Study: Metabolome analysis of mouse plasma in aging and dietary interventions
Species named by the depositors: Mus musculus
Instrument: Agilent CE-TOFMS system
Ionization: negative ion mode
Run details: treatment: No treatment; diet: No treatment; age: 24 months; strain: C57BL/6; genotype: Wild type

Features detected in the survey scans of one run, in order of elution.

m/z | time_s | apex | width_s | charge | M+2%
58.775 | 271 | 4.1e3 | 7 | - | -
61.153 | 271 | 2.5e3 | 6 | - | -
117.958 | 271 | 1.4e3 | 7 | - | -
58.802 | 273 | 4.1e3 | 7 | - | -
121.701 | 273 | 1.5e3 | 7 | - | -
92.705 | 273 | 1.3e3 | 9 | - | -
92.336 | 273 | 3.3e3 | 5 | - | -
121.239 | 273 | 2.2e3 | 7 | - | -
118.932 | 273 | 1.8e3 | 9 | - | -
92.727 | 273 | 1.4e3 | 7 | - | -
60.206 | 274 | 6.5e3 | 6 | - | -
94.016 | 274 | 4.9e3 | 267 | - | -
123.993 | 274 | 2.1e3 | 47 | - | -
118.887 | 274 | 1.6e3 | 9 | - | -
682.029 | 274 | 1.5e3 | 3 | - | -
121.553 | 275 | 1.7e3 | 9 | - | -
92.224 | 275 | 4.4e3 | 4 | - | -
121.925 | 275 | 1.3e3 | 7 | - | -
120.172 | 276 | 7.4e3 | 10 | - | -
194.988 | 276 | 3.1e3 | 33 | - | -
92.637 | 276 | 1.6e3 | 7 | - | -
118.590 | 277 | 1.8e3 | 9 | - | -
61.636 | 277 | 1.6e3 | 7 | - | -
164.055 | 277 | 1.4e3 | 324 | - | -
72.997 | 277 | 1.4e3 | 12 | - | -
120.357 | 278 | 4.5e3 | 8 | - | -
120.804 | 278 | 2.7e3 | 5 | - | -
60.166 | 279 | 7.3e3 | 21 | - | -
294.981 | 279 | 2.4e3 | 82 | - | -
94.991 | 279 | 1.6e3 | 14 | - | -
119.987 | 279 | 6.1e3 | 5 | - | -
120.548 | 279 | 3.6e3 | 7 | - | -
121.694 | 279 | 1.5e3 | 5 | - | -
118.311 | 281 | 2.0e3 | 6 | - | -
118.223 | 281 | 2.0e3 | 5 | - | -
62.204 | 281 | 1.3e3 | 6 | - | -
60.184 | 281 | 6.7e3 | 5 | - | -
61.363 | 281 | 2.0e3 | 5 | - | -
58.744 | 282 | 4.2e3 | 5 | - | -
58.941 | 283 | 4.6e3 | 7 | - | -
61.117 | 283 | 2.6e3 | 5 | - | -
118.387 | 283 | 1.9e3 | 7 | - | -
61.518 | 283 | 1.8e3 | 11 | - | -
61.549 | 283 | 1.6e3 | 6 | - | -
92.161 | 284 | 5.9e3 | 5 | - | -
61.385 | 284 | 1.9e3 | 6 | - | -
61.299 | 285 | 2.2e3 | 4 | - | -
58.461 | 285 | 1.6e3 | 7 | - | -
92.190 | 285 | 4.8e3 | 7 | - | -
92.313 | 285 | 3.4e3 | 11 | - | -
124.035 | 285 | 2.9e3 | 87 | - | -
58.887 | 286 | 4.1e3 | 8 | - | -
120.612 | 286 | 3.4e3 | 5 | - | -
61.144 | 286 | 2.6e3 | 9 | - | -
120.510 | 287 | 3.8e3 | 5 | - | -
344.983 | 287 | 1.6e3 | 11 | - | -
123.993 | 288 | 2.3e3 | 13 | - | -
92.268 | 289 | 4.0e3 | 4 | - | -
117.958 | 289 | 1.4e3 | 6 | - | -
73.030 | 289 | 1.3e3 | 131 | - | -
106.025 | 290 | 1.9e3 | 15 | - | -
344.977 | 290 | 1.6e3 | 37 | - | -
118.122 | 291 | 1.9e3 | 5 | - | -
118.926 | 291 | 1.8e3 | 7 | - | -
120.983 | 292 | 2.5e3 | 6 | - | -
120.357 | 293 | 4.5e3 | 5 | - | -
118.792 | 293 | 1.7e3 | 10 | - | -
60.400 | 293 | 4.7e3 | 9 | - | -
120.939 | 293 | 2.5e3 | 9 | - | -
60.391 | 295 | 4.8e3 | 6 | - | -
60.550 | 295 | 3.7e3 | 3 | - | -
121.624 | 295 | 1.5e3 | 6 | - | -
61.545 | 295 | 1.7e3 | 7 | - | -
118.933 | 296 | 1.6e3 | 4 | - | -
92.682 | 296 | 1.4e3 | 8 | - | -
121.598 | 297 | 1.6e3 | 6 | - | -
92.224 | 297 | 4.3e3 | 5 | - | -
118.153 | 297 | 1.8e3 | 4 | - | -
61.573 | 297 | 1.7e3 | 7 | - | -
121.566 | 297 | 1.6e3 | 9 | - | -
75.980 | 298 | 2.3e3 | 42 | - | -
92.637 | 298 | 1.7e3 | 7 | - | -
60.663 | 299 | 3.3e3 | 9 | - | -
60.844 | 299 | 2.7e3 | 6 | - | -
61.317 | 299 | 2.1e3 | 4 | - | -
96.973 | 299 | 1.6e3 | 337 | - | -
121.919 | 299 | 1.4e3 | 5 | - | -
120.804 | 300 | 2.9e3 | 5 | - | -
60.211 | 301 | 6.1e3 | 5 | - | -
120.293 | 301 | 5.3e3 | 7 | - | -
58.918 | 301 | 4.0e3 | 4 | - | -
123.993 | 301 | 1.9e3 | 35 | - | -
58.642 | 302 | 3.9e3 | 7 | - | -
61.094 | 302 | 3.2e3 | 7 | - | -
120.677 | 302 | 3.1e3 | 7 | - | -
61.194 | 302 | 2.4e3 | 7 | - | -
118.413 | 302 | 1.9e3 | 7 | - | -
120.331 | 303 | 5.0e3 | 3 | - | -
77.022 | 303 | 2.3e3 | 6 | - | -
60.184 | 303 | 6.7e3 | 14 | - | -
